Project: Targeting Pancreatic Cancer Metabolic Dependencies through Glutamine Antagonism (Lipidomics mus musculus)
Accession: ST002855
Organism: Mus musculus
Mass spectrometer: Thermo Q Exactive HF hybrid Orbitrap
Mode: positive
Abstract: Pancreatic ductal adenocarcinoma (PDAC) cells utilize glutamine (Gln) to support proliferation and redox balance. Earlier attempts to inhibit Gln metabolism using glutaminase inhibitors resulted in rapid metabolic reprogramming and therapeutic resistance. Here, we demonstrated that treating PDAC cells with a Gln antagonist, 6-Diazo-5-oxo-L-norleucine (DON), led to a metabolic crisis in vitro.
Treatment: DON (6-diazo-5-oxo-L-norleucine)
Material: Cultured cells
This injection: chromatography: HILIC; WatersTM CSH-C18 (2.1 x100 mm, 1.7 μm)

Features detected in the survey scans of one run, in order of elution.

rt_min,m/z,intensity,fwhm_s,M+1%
0.14,1621.9624,1.7e5,7,-
0.14,444.3167,1.4e5,20,22
0.14,435.2950,1.1e5,12,-
0.14,402.2694,9.4e4,15,15
0.14,411.2415,9.1e4,15,10
0.16,1721.9573,1.3e5,9,27
0.16,454.2640,1.2e5,32,23
0.16,394.3464,1.1e5,36,33
0.16,411.1622,7.8e4,19,15
0.16,441.2973,7.7e4,27,-
0.16,515.4128,3.7e4,20,-
0.16,416.2852,3.1e4,9,-
0.16,498.2906,2.6e4,16,-
0.16,359.1696,1.9e4,16,-
0.16,356.2792,1.6e4,8,-
0.19,365.2658,1.7e5,9,22
0.19,352.3208,9.4e4,21,18
0.19,384.2069,5.3e4,8,-
0.19,421.3286,5.3e4,16,-
0.19,450.0601,3.2e4,15,-
0.19,508.2385,2.7e4,19,-
0.19,553.1970,2.5e4,4,-
0.19,413.2661,2.0e4,16,-
0.19,431.1911,1.9e4,19,-
0.19,468.2857,1.9e4,9,-
0.19,438.2328,1.6e4,14,-
0.19,418.2797,1.3e4,7,-
0.19,350.3050,1.3e4,11,-
0.19,626.2337,1.3e4,19,-
0.19,420.1858,1.2e4,13,-
0.21,471.1622,6.2e4,9,-
0.21,1821.9514,5.0e4,11,57
0.21,436.2152,3.0e4,15,-
0.21,363.3100,1.4e4,17,-
0.23,466.2277,4.4e4,19,18
0.23,576.3411,2.3e4,20,-
0.23,428.2853,2.1e4,12,-
0.23,576.5556,1.4e4,18,-
0.23,352.2478,1.2e4,16,-
0.25,450.0654,3.3e4,11,-
